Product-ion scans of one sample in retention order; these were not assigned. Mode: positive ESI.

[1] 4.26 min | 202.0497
128.9500 (13), 165.1311 (11), 183.1436 (10), 195.1539 (6), 202.0471 (100)

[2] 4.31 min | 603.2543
183.0361 (7), 261.1039 (27), 261.1135 (28), 337.0746 (10), 337.1166 (10), 365.1358 (100), 366.1325 (20), 367.1028 (7), 367.1585 (8), 367.2421 (7)

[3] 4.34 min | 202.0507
182.0450 (13), 183.1381 (12), 202.0519 (100)

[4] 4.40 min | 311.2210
93.0777 (39), 109.0946 (42), 117.0656 (41), 150.1368 (36), 209.1144 (80), 255.1680 (52), 275.1898 (100), 293.1566 (49), 293.2113 (77), 295.1790 (41)

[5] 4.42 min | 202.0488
91.0514 (8), 115.0746 (12), 151.0185 (16), 159.1149 (17), 182.1719 (12), 183.1177 (23), 189.0795 (10), 202.0464 (100)

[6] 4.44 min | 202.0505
96.9331 (12), 105.0223 (15), 128.0753 (13), 174.0544 (11), 174.8253 (16), 190.2283 (7), 200.0696 (15), 202.0492 (100)

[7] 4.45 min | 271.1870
106.0752 (87), 116.1061 (69), 143.1000 (87), 149.0574 (79), 152.9812 (84), 167.1521 (66), 187.1056 (66), 224.0703 (90), 253.1795 (70), 269.1678 (100)

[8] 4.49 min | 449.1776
189.1152 (9), 233.0722 (8), 249.1561 (8), 259.1476 (8), 291.1545 (9), 293.1562 (7), 334.1035 (10), 447.2547 (11), 447.2942 (12), 449.1835 (100)

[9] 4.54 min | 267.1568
109.0668 (72), 183.1474 (64), 222.1901 (54), 225.1178 (82), 233.1344 (53), 239.1666 (52), 249.1436 (100), 250.1786 (68), 264.0872 (57), 265.1428 (48)

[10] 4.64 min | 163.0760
105.0081 (8), 105.0319 (17), 106.9660 (5), 139.9550 (6), 163.0779 (100)

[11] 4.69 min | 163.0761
105.0176 (16), 105.0329 (23), 163.0786 (100)

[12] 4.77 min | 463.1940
97.0996 (6), 233.0890 (8), 290.0982 (5), 294.2176 (6), 342.9286 (5), 347.0917 (6), 347.1114 (5), 409.2683 (5), 461.1900 (8), 463.1943 (100)

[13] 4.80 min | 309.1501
131.0772 (20), 176.0570 (24), 185.0473 (21), 217.0789 (23), 227.0098 (29), 293.2095 (27), 293.2263 (22), 307.1454 (36), 307.1866 (32), 309.1508 (100)

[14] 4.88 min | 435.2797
97.0684 (40), 169.0949 (46), 174.8271 (37), 229.1555 (39), 233.1246 (51), 233.2076 (47), 266.2722 (45), 293.1321 (41), 365.1207 (53), 433.2637 (100)

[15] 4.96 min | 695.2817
195.0908 (15), 253.1612 (16), 337.1054 (26), 351.2239 (11), 355.1177 (11), 365.1408 (31), 381.1741 (12), 635.2747 (29), 693.3510 (11), 695.2824 (100)

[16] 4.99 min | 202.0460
116.8634 (5), 129.0750 (14), 202.0447 (100)

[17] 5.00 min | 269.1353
93.0624 (95), 105.0353 (92), 175.0809 (76), 207.1413 (52), 207.1927 (63), 223.1605 (71), 233.2154 (63), 251.1581 (100), 267.1548 (67), 267.1954 (89)

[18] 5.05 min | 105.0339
104.9341 (11), 105.0196 (47), 105.0335 (100)

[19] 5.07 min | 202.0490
109.0532 (7), 142.1055 (11), 177.1463 (19), 202.0509 (100)

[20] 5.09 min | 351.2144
99.0433 (17), 169.0886 (15), 173.1381 (14), 197.0769 (13), 220.0956 (13), 247.0899 (19), 335.1898 (31), 335.2277 (16), 349.2224 (13), 351.2120 (100)

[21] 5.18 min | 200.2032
130.1246 (56), 131.1283 (10), 183.0965 (32), 200.2008 (100)

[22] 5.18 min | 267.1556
96.1109 (4), 117.0483 (6), 125.0994 (13), 176.1118 (4), 178.1351 (14), 222.1818 (11), 249.1677 (13), 249.1873 (19), 251.1984 (8), 267.1543 (100)

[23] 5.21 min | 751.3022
163.1519 (7), 245.1411 (7), 263.0816 (8), 335.2265 (7), 337.1068 (14), 397.1789 (8), 435.2940 (7), 437.1126 (11), 437.1925 (100), 438.2024 (18)

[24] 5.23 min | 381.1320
190.1540 (9), 194.1160 (12), 233.1066 (9), 259.0932 (14), 336.1638 (10), 337.1129 (16), 343.2316 (12), 349.1803 (16), 363.2181 (10), 381.1375 (100)

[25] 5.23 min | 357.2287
105.0356 (22), 121.0196 (11), 121.0353 (12), 149.0668 (11), 163.0749 (100), 175.1230 (11), 177.1216 (14), 179.0610 (38), 252.1903 (12), 355.2750 (30)

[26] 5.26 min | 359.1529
105.0308 (20), 121.0289 (12), 163.0268 (8), 163.0776 (100), 164.0763 (17), 177.0938 (7), 179.0712 (63), 179.1615 (7), 180.0742 (7), 357.2074 (14)

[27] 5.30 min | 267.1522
107.0797 (19), 123.1164 (27), 124.0745 (22), 181.1313 (23), 235.1702 (26), 237.0635 (23), 250.2281 (27), 251.1710 (20), 251.2019 (21), 267.1484 (100)

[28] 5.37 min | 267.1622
109.0647 (69), 113.0227 (67), 177.1297 (100), 189.0905 (99), 205.1639 (65), 231.0474 (32), 249.1487 (47), 249.1878 (56), 251.2008 (82), 265.2682 (57)

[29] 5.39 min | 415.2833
105.0728 (20), 119.0819 (23), 140.1135 (21), 187.9917 (20), 227.1092 (18), 251.1570 (26), 263.1278 (24), 338.2601 (22), 399.2182 (21), 415.2843 (100)

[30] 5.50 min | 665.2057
149.0595 (9), 211.0995 (8), 337.1027 (100), 338.1115 (35), 351.0739 (10), 351.0988 (9), 351.1823 (13), 353.0841 (27), 369.1813 (8), 481.1136 (8)

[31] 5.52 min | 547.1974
233.0795 (12), 337.1073 (100), 337.2303 (3), 338.1121 (19), 339.1118 (3), 371.2493 (3), 450.3066 (2), 533.3183 (2), 544.3428 (2), 545.3572 (3)

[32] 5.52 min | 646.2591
149.0595 (74), 150.0578 (11), 295.2345 (9), 315.1238 (62), 316.1243 (24), 330.1755 (8), 332.1397 (11), 332.1596 (10), 333.1818 (11), 337.1027 (100)

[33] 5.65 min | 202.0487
118.8163 (3), 132.7160 (3), 133.3555 (3), 161.5327 (11), 179.0284 (7), 179.6625 (7), 180.2645 (5), 202.0453 (100)

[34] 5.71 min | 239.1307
105.0147 (9), 105.0349 (29), 106.0376 (11), 117.0913 (12), 139.0789 (7), 163.0780 (100), 164.0773 (18), 205.1960 (8), 216.1390 (10), 221.1464 (9)

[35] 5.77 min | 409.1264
123.1190 (9), 130.0855 (9), 147.1227 (8), 221.0826 (7), 235.1569 (7), 253.1727 (8), 292.1438 (8), 295.2173 (10), 407.1406 (11), 409.1275 (100)

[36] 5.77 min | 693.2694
277.2115 (18), 321.2087 (16), 338.1097 (19), 351.1211 (85), 352.1295 (26), 365.1361 (100), 366.1400 (55), 379.2205 (20), 391.2632 (17), 691.4367 (19)

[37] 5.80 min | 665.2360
165.0663 (9), 337.1054 (100), 338.0955 (14), 349.2032 (17), 351.1182 (58), 352.1248 (16), 353.0802 (14), 391.2184 (8), 663.3819 (15), 663.4435 (20)

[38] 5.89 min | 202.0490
87.0337 (35), 95.0854 (13), 132.9658 (16), 141.0900 (12), 179.0079 (11), 202.0506 (100)

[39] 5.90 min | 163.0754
105.0181 (16), 105.0373 (100)

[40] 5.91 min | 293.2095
135.1169 (6), 149.0565 (6), 149.1360 (6), 182.0429 (8), 205.1233 (6), 221.1280 (6), 232.1100 (7), 238.0903 (6), 257.1898 (6), 293.2058 (100)

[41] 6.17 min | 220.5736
91.0724 (5), 95.0843 (6), 105.0329 (53), 160.9857 (19), 163.0724 (100), 164.0819 (19)

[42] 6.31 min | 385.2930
135.0769 (3), 199.0821 (2), 221.1729 (2), 261.1019 (2), 263.2362 (2), 320.3044 (13), 321.2833 (3), 374.1688 (3), 383.2126 (3), 385.2925 (100)

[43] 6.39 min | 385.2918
115.0929 (4), 133.0763 (5), 149.0548 (5), 159.1255 (6), 258.1074 (4), 267.0353 (6), 323.1576 (4), 324.2641 (7), 369.3458 (6), 385.2909 (100)

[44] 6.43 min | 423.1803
133.1005 (4), 180.9953 (3), 240.2120 (3), 367.1458 (5), 371.2138 (5), 407.3465 (7), 421.2499 (10), 421.2863 (3), 421.3443 (5), 423.1804 (100)

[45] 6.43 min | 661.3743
319.2317 (4), 337.0955 (3), 365.1377 (100), 366.1083 (6), 366.1426 (24), 367.1364 (4), 658.5079 (4), 659.4063 (3), 659.4813 (4), 659.5293 (5)

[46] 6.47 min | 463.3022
85.0999 (2), 89.0604 (4), 117.0880 (2), 133.0875 (3), 177.0128 (2), 177.1127 (3), 276.1585 (2), 442.2967 (2), 461.2331 (3), 463.3031 (100)

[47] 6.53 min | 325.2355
154.1216 (61), 164.1523 (95), 189.1374 (72), 258.1402 (54), 264.2634 (52), 265.2433 (62), 277.2131 (73), 280.2621 (100), 287.2332 (84), 306.1699 (52)

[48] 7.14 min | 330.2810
105.0325 (18), 105.0697 (32), 123.1265 (12), 149.0304 (20), 149.0624 (100), 193.1216 (12), 310.2999 (13), 313.2694 (18), 328.2639 (12), 328.3029 (13)

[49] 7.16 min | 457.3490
173.1338 (5), 245.2227 (6), 245.2361 (7), 325.2700 (5), 325.2970 (12), 326.2844 (4), 409.3431 (4), 411.3357 (4), 455.3478 (7), 457.3528 (100)

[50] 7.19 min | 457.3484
244.1370 (8), 245.2239 (12), 258.1833 (9), 291.1457 (9), 295.2148 (9), 439.2788 (11), 439.3458 (17), 440.3695 (8), 455.3462 (13), 457.3432 (100)

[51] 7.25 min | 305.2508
105.0740 (5), 137.1314 (7), 189.1298 (6), 207.1432 (7), 221.1591 (12), 235.1760 (5), 259.2043 (7), 269.2230 (9), 287.2340 (21), 305.2473 (100)

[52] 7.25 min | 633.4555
337.1002 (3), 353.2611 (3), 365.1405 (2), 395.2289 (2), 395.3719 (2), 630.4203 (2), 631.3690 (4), 631.4307 (8), 631.4847 (3), 633.4526 (100)

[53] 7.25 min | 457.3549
189.1284 (6), 215.0184 (6), 221.1862 (8), 282.2699 (6), 395.3411 (8), 396.3400 (7), 439.3449 (6), 441.3438 (6), 455.3407 (11), 457.3519 (100)

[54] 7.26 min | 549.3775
217.1489 (6), 223.1405 (10), 233.0760 (12), 336.2083 (7), 337.0655 (11), 337.0977 (26), 338.1104 (13), 547.2703 (10), 547.3503 (13), 549.3753 (100)

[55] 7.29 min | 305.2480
107.0720 (14), 145.0861 (16), 161.0878 (8), 163.1204 (13), 166.1692 (8), 221.1472 (15), 259.2103 (10), 287.2410 (28), 303.2303 (10), 305.2521 (100)

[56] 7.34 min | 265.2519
95.0796 (100), 111.0881 (72), 123.1202 (97), 127.1138 (77), 137.1307 (91), 149.0693 (82), 163.1532 (77), 176.1383 (91), 198.1852 (76), 263.2392 (77)

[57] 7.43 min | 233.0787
161.1313 (5), 179.1144 (5), 205.0945 (5), 233.0774 (100)

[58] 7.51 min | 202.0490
101.0433 (12), 198.2290 (4), 202.0521 (100)

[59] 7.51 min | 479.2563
206.9017 (52), 315.2813 (47), 345.2092 (62), 423.2093 (100), 424.1978 (49), 425.1971 (48), 461.3118 (48), 477.2727 (79), 477.3133 (47), 477.3529 (64)

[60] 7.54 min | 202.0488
119.0914 (6), 143.8412 (5), 202.0491 (100)

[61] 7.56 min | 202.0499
86.9838 (55), 87.0389 (100), 160.8894 (69), 186.1107 (20)

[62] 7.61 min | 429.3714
107.0847 (49), 174.9706 (52), 233.2176 (47), 255.1834 (71), 262.1837 (46), 355.2085 (44), 409.3634 (61), 411.3554 (83), 412.3653 (57), 427.3333 (100)

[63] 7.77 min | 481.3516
97.0987 (10), 119.0915 (10), 229.2020 (10), 247.2381 (11), 351.1188 (10), 463.3254 (10), 478.3495 (10), 479.2974 (16), 479.3499 (15), 481.3474 (100)

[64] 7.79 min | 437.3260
125.0885 (96), 161.1195 (88), 189.0996 (83), 233.1446 (91), 247.1096 (71), 283.1745 (100), 299.1924 (73), 299.3122 (81), 311.2717 (99), 435.3499 (76)

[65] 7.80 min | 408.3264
105.0711 (74), 121.0867 (18), 122.0684 (18), 122.0938 (75), 157.1049 (31), 203.1856 (33), 258.2008 (20), 288.2509 (18), 393.3597 (18), 408.3209 (100)

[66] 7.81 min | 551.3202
283.2653 (6), 449.2450 (5), 477.2504 (9), 478.2402 (7), 548.3532 (5), 549.2716 (5), 549.3126 (5), 549.3704 (13), 549.4378 (6), 551.3160 (100)

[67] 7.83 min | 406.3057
161.0979 (80), 161.1312 (95), 277.2548 (50), 305.2227 (66), 305.2519 (77), 337.0981 (100), 338.2521 (54), 389.2543 (67), 389.3218 (83), 404.2389 (42)

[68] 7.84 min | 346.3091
105.0707 (73), 122.0944 (75), 163.0706 (100), 163.0893 (40), 165.0667 (27), 193.2033 (49), 198.1934 (32), 222.0515 (12), 242.2057 (8), 309.1493 (34)

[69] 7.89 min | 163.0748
105.0356 (18), 109.0026 (6), 115.0657 (6), 163.0780 (100)

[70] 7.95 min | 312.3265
88.0779 (9), 127.9874 (7), 149.0355 (11), 149.1280 (9), 157.1020 (6), 211.1674 (5), 242.2445 (11), 256.2697 (5), 275.1595 (6), 312.3307 (100)

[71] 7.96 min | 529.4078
99.0813 (14), 151.1037 (13), 215.1677 (13), 261.0376 (10), 261.2510 (13), 468.3411 (10), 510.4057 (10), 512.4130 (15), 527.4292 (12), 529.4001 (100)

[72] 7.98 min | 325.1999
124.1266 (5), 133.1050 (5), 233.1175 (5), 265.2525 (5), 266.2626 (5), 283.2711 (5), 323.1671 (6), 323.2397 (6), 323.2910 (13), 325.1987 (100)

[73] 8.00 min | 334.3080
81.0662 (12), 121.0977 (7), 149.0610 (26), 151.0362 (7), 151.1008 (20), 155.0664 (8), 233.0628 (9), 279.2207 (9), 332.3128 (6), 334.3033 (100)

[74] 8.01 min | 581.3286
83.0855 (11), 97.0624 (13), 223.1261 (12), 262.9747 (11), 305.1287 (11), 367.1265 (15), 383.3708 (18), 479.2693 (13), 525.3004 (13), 581.3214 (100)

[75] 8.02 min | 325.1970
109.1012 (6), 148.1238 (5), 161.0995 (4), 197.1090 (2), 214.1918 (5), 237.2201 (8), 265.2599 (12), 282.0440 (6), 311.8527 (2), 325.2017 (100)

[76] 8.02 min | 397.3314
123.1194 (68), 133.1062 (72), 207.2118 (76), 220.2123 (63), 255.2050 (59), 256.1425 (90), 356.2689 (72), 372.1693 (71), 395.3358 (79), 395.3731 (100)

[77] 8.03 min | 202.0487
125.8749 (23), 161.0931 (65), 174.0526 (100), 183.1194 (87)

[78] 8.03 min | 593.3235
153.1319 (15), 228.1583 (14), 279.2118 (14), 299.1677 (15), 314.2351 (17), 365.1300 (14), 519.2298 (15), 591.3816 (25), 591.4742 (18), 593.3278 (100)

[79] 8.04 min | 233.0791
123.1163 (7), 153.1182 (2), 233.0815 (100)

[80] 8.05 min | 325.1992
115.0751 (9), 185.1989 (2), 189.9201 (2), 223.1334 (9), 238.2157 (8), 265.2592 (9), 307.2642 (5), 307.9955 (7), 323.1787 (9), 325.2007 (100)

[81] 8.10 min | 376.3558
88.1130 (14), 95.0888 (14), 195.1233 (14), 226.2004 (12), 289.2557 (14), 290.2266 (13), 292.2749 (13), 299.1089 (12), 299.2015 (15), 376.3515 (100)

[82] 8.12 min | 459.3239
175.1415 (25), 196.1361 (16), 375.3252 (14), 411.3542 (28), 439.3574 (82), 440.3023 (21), 440.3675 (23), 457.3177 (25), 457.3685 (100), 459.3216 (59)

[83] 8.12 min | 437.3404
149.1361 (72), 159.1220 (81), 161.1375 (87), 176.1415 (62), 194.1649 (72), 199.1526 (72), 219.1771 (70), 227.1801 (62), 229.1308 (85), 380.3307 (100)

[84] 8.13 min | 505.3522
166.0529 (13), 168.1531 (18), 214.1822 (14), 266.1470 (13), 266.2560 (13), 309.2783 (13), 463.3549 (51), 464.3597 (18), 481.3575 (19), 505.3505 (100)

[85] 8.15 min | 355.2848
99.0653 (13), 117.0623 (14), 131.0920 (14), 181.1300 (15), 265.2475 (20), 331.2959 (22), 331.3093 (24), 332.3086 (29), 333.2943 (14), 355.2835 (100)

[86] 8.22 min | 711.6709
163.1069 (14), 260.2455 (14), 282.2029 (17), 326.2925 (27), 326.3389 (76), 327.3441 (38), 386.3372 (100), 387.3334 (18), 399.2509 (14), 554.3034 (14)

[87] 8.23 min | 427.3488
97.0695 (17), 115.0784 (16), 143.0693 (17), 191.1806 (12), 197.1352 (13), 203.1816 (20), 409.3353 (17), 425.3530 (13), 425.3802 (25), 427.3542 (100)

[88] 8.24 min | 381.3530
81.0740 (67), 93.0663 (100), 111.0421 (61), 158.1059 (94), 173.1275 (69), 199.1491 (56), 241.2002 (73), 242.1983 (79), 297.2585 (54), 379.1992 (58)

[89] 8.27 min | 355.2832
95.0826 (10), 114.0364 (13), 131.0670 (9), 222.0506 (8), 248.2203 (9), 307.2656 (11), 353.2190 (8), 353.3030 (18), 353.3533 (33), 355.2867 (100)

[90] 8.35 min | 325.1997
200.1560 (8), 256.2432 (7), 273.1895 (3), 284.3005 (3), 300.3438 (3), 325.2003 (100)

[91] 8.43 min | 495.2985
95.0468 (8), 222.1524 (6), 319.2317 (5), 323.2512 (7), 339.2894 (5), 455.3049 (6), 476.3817 (6), 493.3182 (5), 493.4388 (9), 495.2986 (100)

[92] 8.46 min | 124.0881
123.0852 (10), 124.0570 (14), 124.0846 (100)

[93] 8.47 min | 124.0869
123.9688 (13), 124.0478 (7), 124.0877 (100)

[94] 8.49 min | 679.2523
337.1020 (60), 338.0370 (6), 338.1063 (20), 365.0234 (6), 365.0524 (6), 365.1350 (100), 366.1438 (21), 615.1895 (5), 677.4628 (7), 677.5361 (6)

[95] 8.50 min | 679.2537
95.0502 (8), 337.1104 (50), 338.1043 (11), 339.1123 (7), 365.1387 (100), 366.1438 (17), 367.1432 (12), 438.7910 (8), 677.4532 (6), 677.5281 (8)

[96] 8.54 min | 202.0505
155.9784 (66), 156.9790 (100), 162.0401 (63), 174.0593 (79)

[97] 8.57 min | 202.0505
132.1014 (10), 134.0411 (13), 202.0513 (100)

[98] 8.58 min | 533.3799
200.1250 (3), 238.1626 (3), 249.1105 (4), 278.2391 (3), 280.1874 (3), 290.2130 (4), 305.2435 (3), 530.4271 (5), 531.3610 (6), 533.3740 (100)

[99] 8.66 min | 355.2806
85.1044 (12), 95.9153 (3), 165.2047 (12), 222.0354 (8), 240.0694 (7), 284.2903 (6), 328.8380 (4), 353.3388 (14), 353.3635 (16), 355.2786 (100)

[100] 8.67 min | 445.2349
259.0439 (11), 287.1129 (13), 383.3534 (12), 389.1692 (16), 408.4209 (18), 427.3428 (16), 443.3030 (20), 443.3311 (32), 443.3665 (21), 445.2363 (100)

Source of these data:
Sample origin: Homo sapiens
MS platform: maXis
Preparation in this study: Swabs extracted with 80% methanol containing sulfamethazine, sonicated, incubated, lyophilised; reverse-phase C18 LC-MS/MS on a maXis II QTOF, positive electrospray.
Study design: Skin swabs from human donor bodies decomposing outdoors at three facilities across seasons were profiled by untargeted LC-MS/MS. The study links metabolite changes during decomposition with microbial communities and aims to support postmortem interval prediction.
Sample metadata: material: skin swab; extract: 80% methanol; clinical group: deceased; method: reverse phase C18, positive ESI, maXis II; treatment: decomposition of donor body outdoors
Data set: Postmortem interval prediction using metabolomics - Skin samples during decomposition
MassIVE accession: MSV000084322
